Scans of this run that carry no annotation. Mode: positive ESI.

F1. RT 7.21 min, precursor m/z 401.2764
++++ (over 50%): 151.0786 | +++ (15 to 50%): 191.1094 | ++ (4 to 15%): 107.0890,121.1054,133.1032,135.1212,152.0826,161.1366,165.0963,177.0928,192.1138,205.1251,206.1270

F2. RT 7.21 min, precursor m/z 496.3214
++++ (over 50%): 496.3144 | ++ (4 to 15%): 116.0754 | + (up to 4%): 86.1014,95.0884,98.9881,107.0897,124.0394,149.1357,155.0160,184.0778,194.0963,223.1317,313.2028,331.1753,447.2600,467.3180,467.8101,494.3633

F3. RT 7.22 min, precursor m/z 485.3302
++++ (over 50%): 341.3055,483.3443 | +++ (15 to 50%): 109.1053,117.0576,117.0935,135.1228,137.0663,149.0992,189.1264,307.1639,310.3112,342.3121,389.2098,439.2215,443.3553,447.2569,482.3378,483.3082

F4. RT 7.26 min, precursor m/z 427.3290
++++ (over 50%): 151.0791 | +++ (15 to 50%): 191.1102 | ++ (4 to 15%): 109.1065,123.0845,123.1208,135.0819,135.1207,149.0996,152.0829,165.0941,175.1146,177.0944,205.1259,339.2224,357.2321

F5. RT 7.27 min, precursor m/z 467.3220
++++ (over 50%): 317.2463 | +++ (15 to 50%): 151.0794,318.2508 | ++ (4 to 15%): 149.0984,155.0158,167.1142,173.0602,242.1494,357.2385,465.2944

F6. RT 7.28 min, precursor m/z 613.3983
++++ (over 50%): 131.0738,577.3773,577.8799 | +++ (15 to 50%): 103.0799,189.1160,578.3782 | ++ (4 to 15%): 89.0649,117.0939,132.0782,133.0893,175.1344,201.0987,230.1169,313.2020,319.2308,357.2268,578.8777,610.3613

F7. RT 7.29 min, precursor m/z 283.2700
++++ (over 50%): 281.2497 | +++ (15 to 50%): 93.0741,95.0896,107.0896,121.1048,135.1198 | ++ (4 to 15%): 69.0753,79.0592,81.0750,83.0904,97.0699,97.1054,109.1059,125.0998,139.1158,149.1350,225.1866,247.2435

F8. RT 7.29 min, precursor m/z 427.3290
++++ (over 50%): 151.0788 | +++ (15 to 50%): 191.1093 | ++ (4 to 15%): 95.0899,123.0830,135.1202,152.0822,165.0940,177.0936,205.1239,339.2228,357.2316

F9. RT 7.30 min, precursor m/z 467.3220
++++ (over 50%): 317.2466 | +++ (15 to 50%): 318.2502 | ++ (4 to 15%): 149.1002,151.0781,152.0853,167.1142,173.0608,194.1322,233.1431,242.1479,339.2234,357.2345,464.3092,465.2659,465.2983

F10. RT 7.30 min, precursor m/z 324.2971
++++ (over 50%): 81.0750,95.0895,109.1057,306.2813 | +++ (15 to 50%): 67.0599,79.0586,91.0583,93.0745,105.0741,107.0895,119.0894,121.1055,123.1203,133.1036,135.1204,147.1202,307.2676 | ++ (4 to 15%): 149.1364

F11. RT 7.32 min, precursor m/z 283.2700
++++ (over 50%): 281.2503 | +++ (15 to 50%): 95.0891,107.0895,121.1049,135.1210 | ++ (4 to 15%): 79.0587,81.0743,83.0909,93.0738,97.0681,97.1049,109.1062,111.0863,139.1142,149.1360,163.1520,211.1723,225.1869

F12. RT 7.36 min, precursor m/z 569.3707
++++ (over 50%): 117.0949,165.0947,533.3500 | +++ (15 to 50%): 87.0471,103.0437,115.0809,131.0744,157.1256,175.1347,313.2025,361.1809,389.2518,419.2249,533.8554,535.3156,540.3559,540.8600 | ++ (4 to 15%): 233.1788

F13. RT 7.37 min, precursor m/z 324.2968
++++ (over 50%): 186.2250 | +++ (15 to 50%): 95.0903 | ++ (4 to 15%): 81.0744,93.0744,105.0728,107.0892,109.1048,133.1044,184.2088,187.2292,306.2830

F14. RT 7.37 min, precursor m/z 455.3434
++++ (over 50%): 455.3368 | ++ (4 to 15%): 115.0416,121.1066,161.1349 | + (up to 4%): 95.0879,109.1046,119.0899,123.1218,133.1044,135.1227,145.1027,151.0774,165.0953,191.1108,197.1365,242.1431,363.2809,453.2928

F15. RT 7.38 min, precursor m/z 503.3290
++++ (over 50%): 467.3109,467.8134 | +++ (15 to 50%): 131.0738,468.3157 | ++ (4 to 15%): 117.0961,122.0299,192.0524,194.1067,230.1185,331.2100,461.2657,467.7686,500.3795,501.3605

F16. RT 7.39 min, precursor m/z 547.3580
++++ (over 50%): 103.0428,117.0957,175.1373,375.2023,487.2802,511.3354,518.3476,523.3340 | +++ (15 to 50%): 87.0498,104.1103,184.0753,294.1128,317.1607,433.2355,488.2845,505.3274,511.8377,518.8439

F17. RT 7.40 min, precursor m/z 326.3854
++++ (over 50%): 186.2247 | ++ (4 to 15%): 81.0753,95.0905,184.2087,187.2275,306.2813

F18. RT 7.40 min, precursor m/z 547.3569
++++ (over 50%): 103.0428,117.0954,175.1372,184.0770,375.1983,433.2419,487.2798,511.3430,518.3441,523.3294 | +++ (15 to 50%): 104.1114,233.1758,389.2518,505.3300,511.8376,518.8424,519.3381,545.3636

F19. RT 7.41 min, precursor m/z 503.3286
++++ (over 50%): 503.3212 | +++ (15 to 50%): 467.3107,467.8133 | ++ (4 to 15%): 122.0313,131.0734,230.1258,468.3149,500.3789,501.3554 | + (up to 4%): 91.0593,164.0440,165.0934,181.0838,201.0985,259.1381,331.2098,389.2552,461.2652

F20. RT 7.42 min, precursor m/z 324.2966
++++ (over 50%): 186.2245 | +++ (15 to 50%): 184.2096 | ++ (4 to 15%): 81.0744,95.0903,109.1050,133.1060,187.2274,306.2812

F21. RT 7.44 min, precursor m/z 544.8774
++++ (over 50%): 104.1099,117.0941,487.2794 | +++ (15 to 50%): 146.9849,175.1368,184.0731,233.1769,255.1615,294.1135,313.2082,317.1587,341.3136,375.1974,433.2406,488.2843,491.2861,518.3392,523.3316

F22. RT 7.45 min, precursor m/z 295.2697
++++ (over 50%): 295.2660 | ++ (4 to 15%): 109.0706,225.1874,239.2025 | + (up to 4%): 67.0596,93.0751,107.0902,109.1055,121.1054,211.1702,223.1717

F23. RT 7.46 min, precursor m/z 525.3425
++++ (over 50%): 184.0765,525.3348 | +++ (15 to 50%): 104.1111 | ++ (4 to 15%): 125.0050,185.0813,341.3066,506.3595 | + (up to 4%): 489.3209,496.3284

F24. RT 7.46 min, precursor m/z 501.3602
++++ (over 50%): 501.3564 | ++ (4 to 15%): 467.3152,467.8137,499.3351,499.3755 | + (up to 4%): 93.0749,117.0941,131.0726,498.3660

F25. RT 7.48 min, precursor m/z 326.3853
++++ (over 50%): 186.2244 | ++ (4 to 15%): 95.0893,184.2086,187.2279

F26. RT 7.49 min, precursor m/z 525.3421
++++ (over 50%): 184.0765,525.3348 | ++ (4 to 15%): 104.1110,341.3068,496.3354,496.8333 | + (up to 4%): 117.0598,125.0031,185.0803,389.2122,447.2588,505.3019,506.3689

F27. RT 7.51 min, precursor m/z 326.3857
++++ (over 50%): 186.2248 | ++ (4 to 15%): 93.0748,95.0913,184.2083,187.2278

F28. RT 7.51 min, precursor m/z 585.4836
++++ (over 50%): 279.2343,583.3579 | +++ (15 to 50%): 131.0731,261.2242,280.2382,297.2446,547.3474,583.8598 | ++ (4 to 15%): 95.0899,109.1054,121.1037,161.1361,217.1976,235.2074,243.2134,253.2198,547.8519,567.4625

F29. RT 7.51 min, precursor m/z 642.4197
++++ (over 50%): 131.0733,165.0934,469.3653,606.4006 | +++ (15 to 50%): 103.0803,117.0948,175.1373,199.0240,470.3687,606.8978,607.3989 | ++ (4 to 15%): 161.0998,233.1734,279.2333,369.1702,371.1818,371.2389,639.3457

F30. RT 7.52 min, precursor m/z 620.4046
++++ (over 50%): 131.0740,584.3846,584.8843 | +++ (15 to 50%): 103.0809,117.0948,353.2035,371.2135,585.3843,585.8890 | ++ (4 to 15%): 165.0934,175.1358,189.1184,194.1083,230.1242,247.1506,321.2422,477.9904,540.0015

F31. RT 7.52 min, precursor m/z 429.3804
++++ (over 50%): 165.0942 | ++ (4 to 15%): 95.0887,109.1049,121.1047,149.1001,151.0779,166.0969,215.1815

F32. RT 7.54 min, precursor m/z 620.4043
++++ (over 50%): 131.0736,584.3848,584.8881 | +++ (15 to 50%): 117.0942,175.1375,353.2055,540.0074,585.3881 | ++ (4 to 15%): 103.0795,132.0768,165.0917,189.1159,321.2418,371.2168,405.2045,558.0159,585.8707,591.3929

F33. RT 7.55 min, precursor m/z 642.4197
++++ (over 50%): 117.0946,165.0942,175.1348,469.3714,606.4005,606.8997 | +++ (15 to 50%): 103.0783,131.0730,157.1079,233.1754,371.2399,391.1963,470.3674,565.3088,613.4005,613.9081,639.3475,639.4066

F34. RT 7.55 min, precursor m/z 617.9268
++++ (over 50%): 117.0950,131.0740,175.1369,584.3824 | +++ (15 to 50%): 87.0511,103.0787,115.0779,133.0905,233.1748,291.2196,313.2018,584.8807,585.3889,591.3953,591.9059,614.9002,615.3937,616.3644

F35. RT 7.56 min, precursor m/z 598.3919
++++ (over 50%): 117.0952,131.0742,562.3683,562.8727 | +++ (15 to 50%): 103.0427,115.0797,175.1368,233.1780,279.2368,361.1870,389.2543,419.2269,535.3087,569.3773,569.8746,593.3513,595.2997,596.2940

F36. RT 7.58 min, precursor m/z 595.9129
++++ (over 50%): 117.0943,175.1360,562.3676,569.3823 | +++ (15 to 50%): 87.0475,103.0415,131.0754,147.0683,157.1252,233.1795,361.1837,419.2227,457.3322,477.2730,535.3117,562.8690,569.8857,593.3507

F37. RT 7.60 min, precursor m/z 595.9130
++++ (over 50%): 117.0949,175.1362 | +++ (15 to 50%): 87.0496,103.0408,115.0792,157.1275,186.1317,205.1122,233.1745,313.1985,361.1844,419.2259,477.2685,535.3119,562.3748,569.3789,569.8816,593.3546

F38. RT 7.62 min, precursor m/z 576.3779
++++ (over 50%): 117.0944,175.1358,276.0668,375.1994,433.2449,547.3667,547.8718 | +++ (15 to 50%): 99.0847,103.0415,115.0801,157.1070,161.0848,233.1773,235.2093,255.1583,317.1583,491.2730,549.3246

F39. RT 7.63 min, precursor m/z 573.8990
++++ (over 50%): 117.0947,175.1365 | +++ (15 to 50%): 103.0432,115.0795,118.0991,131.0754,157.1263,233.1763,276.0669,294.1179,317.1639,375.2029,433.2370,540.3545,547.3593,547.8680,549.3241,572.3385

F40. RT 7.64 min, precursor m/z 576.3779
++++ (over 50%): 87.0487,103.0438,117.0942,157.1234,175.1352,375.2024,433.2437,491.2820,547.3669,549.3250 | +++ (15 to 50%): 115.0783,161.0830,233.1772,276.0689,371.2425,389.2503,429.2889,547.8668

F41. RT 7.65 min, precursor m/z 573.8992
++++ (over 50%): 103.0433,115.0802,117.0939,175.1357,276.0696,375.2028,433.2412,491.2784,547.3655,549.3281 | +++ (15 to 50%): 87.0491,161.0820,179.1012,233.1743,235.2101,294.1164,313.1995,434.2471

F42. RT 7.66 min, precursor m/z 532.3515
++++ (over 50%): 496.3323,496.8347 | +++ (15 to 50%): 131.0731,497.3361 | ++ (4 to 15%): 201.0975

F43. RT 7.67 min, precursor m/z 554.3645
++++ (over 50%): 117.0949,175.1327,389.2159,525.3555 | +++ (15 to 50%): 87.0473,117.0594,131.0732,233.1735,331.1766,371.2409,447.2583,447.2917,505.2971,505.3429,507.3426,518.3525,525.8577,526.3494

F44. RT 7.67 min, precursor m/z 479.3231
++++ (over 50%): 165.0926,187.0420,327.1934,395.2512 | +++ (15 to 50%): 109.1038,177.0976,252.0710,253.0676,341.3010,396.2525

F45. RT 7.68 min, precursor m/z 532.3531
++++ (over 50%): 496.3302,496.8350 | +++ (15 to 50%): 117.0946,131.0741,497.3376 | ++ (4 to 15%): 157.1259

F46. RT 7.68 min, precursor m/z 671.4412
++++ (over 50%): 131.0736,635.4188,635.9200 | +++ (15 to 50%): 103.0784,117.0957,175.1357,189.1157,636.4238 | ++ (4 to 15%): 87.0464,132.0784,151.0890,193.1181,247.1536,327.1810,385.2205,444.2652,636.9247,668.4006

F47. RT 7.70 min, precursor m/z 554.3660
++++ (over 50%): 117.0938,175.1347,331.1731,389.2203,447.2614,505.2979,525.3552,525.8577 | +++ (15 to 50%): 87.0492,131.0723,145.0896,157.1250,313.1988,313.2752,371.2355,448.2663,518.3503,526.3624

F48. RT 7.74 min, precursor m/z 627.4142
++++ (over 50%): 131.0740,591.3889,591.8969 | +++ (15 to 50%): 117.0961,175.1352,189.1168,592.3965 | ++ (4 to 15%): 103.0425,103.0809,132.0783,219.1605,233.1752,303.1457,317.1800,327.1797,335.1869,563.3864,624.3655

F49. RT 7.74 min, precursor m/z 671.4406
++++ (over 50%): 117.0950,131.0746,175.1375 | +++ (15 to 50%): 89.0636,103.0421,186.1236,233.1757,389.2552,449.2370,565.3181,635.4265,635.9204,636.4196,642.4233,642.9269,668.3911 | ++ (4 to 15%): 108.0900,176.1400

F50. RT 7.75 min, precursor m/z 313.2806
++++ (over 50%): 81.0748,95.0898,109.1046,121.1054 | +++ (15 to 50%): 83.0905,91.0593,93.0744,97.1058,107.0891,119.0894,123.1214,133.1035,135.1201,147.1225,149.1358,161.1367,163.1526 | ++ (4 to 15%): 137.1368

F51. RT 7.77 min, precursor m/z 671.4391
++++ (over 50%): 671.4293 | ++ (4 to 15%): 117.0949,175.1370,348.2894 | + (up to 4%): 99.0856,103.0437,131.0730,157.1084,186.1275,233.1768,313.1978,349.2916,391.1933,449.2407,507.2763,565.3188,623.3588,642.4219

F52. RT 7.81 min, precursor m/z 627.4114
++++ (over 50%): 627.4022 | ++ (4 to 15%): 117.0948 | + (up to 4%): 87.0476,99.0848,103.0434,157.1080,157.1252,175.1357,233.1780,255.1591,331.2121,361.1857,419.2253,477.2641,535.3094,593.3472,598.3969,598.9035

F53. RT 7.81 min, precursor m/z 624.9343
++++ (over 50%): 622.0282 | +++ (15 to 50%): 117.0941,175.1363,233.1782,419.2286,477.2704,598.3992,623.0330 | ++ (4 to 15%): 103.0420,131.0741,157.1074,157.1238,313.2035,361.1836,389.2497,535.3121,593.3527,621.4168

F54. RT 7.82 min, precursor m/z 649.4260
++++ (over 50%): 117.0944,175.1348,521.2938 | +++ (15 to 50%): 99.0843,103.0426,157.1066,186.1288,313.2001,335.2589,347.1708,405.2120,447.2873,463.2541,471.3810,579.3406,620.4119,637.3729,647.4081

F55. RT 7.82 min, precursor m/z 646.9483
++++ (over 50%): 117.0941,175.1364 | +++ (15 to 50%): 87.0486,103.0424,186.1254,233.1781,331.2224,335.2567,389.2520,405.2056,463.2489,471.3856,521.2936,579.3346,620.4139,637.3737,643.4300,645.4304

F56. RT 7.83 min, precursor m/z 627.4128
++++ (over 50%): 117.0944,175.1367,598.3977 | +++ (15 to 50%): 99.0836,103.0430,147.0687,233.1781,255.1593,303.1443,361.1857,371.2433,389.2515,419.2272,420.2300,477.2668,535.3087,593.3530,598.9098

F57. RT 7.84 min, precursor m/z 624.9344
++++ (over 50%): 622.0306 | +++ (15 to 50%): 117.0950,175.1362,540.0035,623.0289 | ++ (4 to 15%): 99.0832,103.0439,115.0793,157.1262,205.1087,361.1846,389.2513,419.2231,477.2680,535.3071,593.3522,598.4029,621.4177

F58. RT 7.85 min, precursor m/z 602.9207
++++ (over 50%): 117.0950,157.1246,165.0942,175.1371,433.2441 | +++ (15 to 50%): 87.0478,99.0846,103.0451,161.0844,233.1763,255.1582,313.2032,375.2016,389.2551,491.2845,549.3311,576.3834,576.8860

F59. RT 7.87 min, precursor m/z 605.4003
++++ (over 50%): 117.0951,165.0944,175.1367,375.2022,576.3839 | +++ (15 to 50%): 103.0444,157.1089,157.1257,233.1788,317.1476,389.2517,433.2430,447.2944,471.3450,505.3381,549.3243,576.9052,603.3879

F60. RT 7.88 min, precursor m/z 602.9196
++++ (over 50%): 103.0415,117.0937,175.1377,375.2015,491.2875,576.3890 | +++ (15 to 50%): 157.1242,161.0855,165.0943,233.1787,313.2029,429.2833,433.2420,447.2874,471.3446,549.3258,576.8821,599.4026

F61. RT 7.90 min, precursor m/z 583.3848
++++ (over 50%): 583.3764 | ++ (4 to 15%): 554.3734 | + (up to 4%): 99.0861,108.0904,117.0591,117.0943,131.0765,145.0900,175.1376,186.1287,313.2029,331.2134,339.2896,389.2166,447.2615,505.2899,554.8743,563.3407

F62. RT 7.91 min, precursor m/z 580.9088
++++ (over 50%): 117.0944,175.1355,554.3754,554.8723 | +++ (15 to 50%): 87.0476,99.0852,108.0927,117.0584,145.0875,255.1593,313.1978,331.1726,339.2934,389.2108,429.2865,447.2559,505.2996,555.3934

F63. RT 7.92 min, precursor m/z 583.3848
++++ (over 50%): 117.0951,447.2572,554.3716 | +++ (15 to 50%): 87.0477,117.0591,131.0756,145.0883,157.1062,175.1376,313.1990,331.1772,331.2166,339.2900,389.2183,448.2992,505.2948,554.8729,564.3480

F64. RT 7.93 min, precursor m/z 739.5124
++++ (over 50%): 86.1008,120.0840,263.1408,459.3589,737.4891,737.9869 | +++ (15 to 50%): 116.0740,233.1682,261.1626,346.2776,460.3641 | ++ (4 to 15%): 117.0939,175.1367,264.1424,336.2920,364.2845,477.3687,737.4107

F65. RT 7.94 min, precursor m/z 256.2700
++++ (over 50%): 256.2664 | ++ (4 to 15%): 88.0816,102.0952 | + (up to 4%): 95.0886,111.0856,116.1124,130.1278

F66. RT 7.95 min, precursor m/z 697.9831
++++ (over 50%): 117.0947,175.1366 | +++ (15 to 50%): 99.0840,108.0907,115.0799,131.0730,157.1069,186.1265,233.1797,449.2390,623.3582,664.9407,671.4499,694.4699,694.9653 | ++ (4 to 15%): 103.0420,103.0788,176.1407

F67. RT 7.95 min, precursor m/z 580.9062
++++ (over 50%): 117.0949,389.2167,447.2599,554.3726 | +++ (15 to 50%): 108.0911,117.0605,131.0724,145.0902,157.1072,175.1374,233.1779,331.1828,339.2887,371.2382,389.2560,505.3046,554.8731,579.3419

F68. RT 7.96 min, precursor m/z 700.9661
++++ (over 50%): 117.0949,175.1357 | +++ (15 to 50%): 99.0858,131.0744,186.1269,233.1784,255.1602,331.2097,333.1516,371.2396,389.2487,391.1970,447.2943,507.2770,565.3178,623.3647,671.4445,681.4050

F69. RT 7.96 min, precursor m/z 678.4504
++++ (over 50%): 117.0942,175.1354 | +++ (15 to 50%): 87.0497,99.0846,103.0421,108.0906,131.0729,157.1225,186.1271,233.1759,347.1651,405.2161,579.3289,637.3809,642.4248,642.9280,643.4343,649.4352

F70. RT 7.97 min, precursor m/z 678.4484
++++ (over 50%): 103.0437,117.0951,175.1370 | +++ (15 to 50%): 87.0476,108.0891,131.0750,133.0895,157.1063,157.1282,186.1264,233.1751,347.1675,389.2495,579.3323,637.3843,642.9265,649.4366,649.9303

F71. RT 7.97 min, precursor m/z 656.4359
++++ (over 50%): 117.0948,175.1347 | +++ (15 to 50%): 108.0908,115.0783,131.0735,157.1251,186.1281,233.1761,419.2294,429.2860,477.2629,487.3291,535.3127,593.3484,620.4127,620.9107,627.4207,651.3912

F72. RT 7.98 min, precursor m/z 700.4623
++++ (over 50%): 117.0951,175.1365 | +++ (15 to 50%): 99.0838,103.0427,131.0735,157.1074,186.1265,233.1774,255.1599,313.2015,333.1534,389.2526,391.1969,449.2368,507.2783,565.3182,623.3662,671.4500

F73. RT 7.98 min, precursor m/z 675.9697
++++ (over 50%): 117.0953,175.1353 | +++ (15 to 50%): 99.0837,103.0447,115.0801,131.0752,157.1062,157.1247,186.1273,233.1751,313.2018,405.2090,447.2917,521.2905,579.3328,637.3731,642.4320,672.4495

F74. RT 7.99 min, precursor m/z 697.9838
++++ (over 50%): 117.0947,175.1359,694.4632 | +++ (15 to 50%): 87.0477,99.0856,103.0430,108.0902,115.0789,157.1071,157.1266,186.1278,233.1790,391.1916,623.3631,671.4501,681.4142,682.4073,694.9607

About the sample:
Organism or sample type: Mus musculus
Mass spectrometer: impact
Latitude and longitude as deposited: 32.84 N, 117.26 W
Treatment: Trypanosoma cruzi infection (CL+Luc)
Infection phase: post
Time: day 49 post-infection
Health: Chagas disease (infected)
Method: LC-MS C18 positive ESI, maXis Impact
Extract: 50% methanol
Material: feces
Accession: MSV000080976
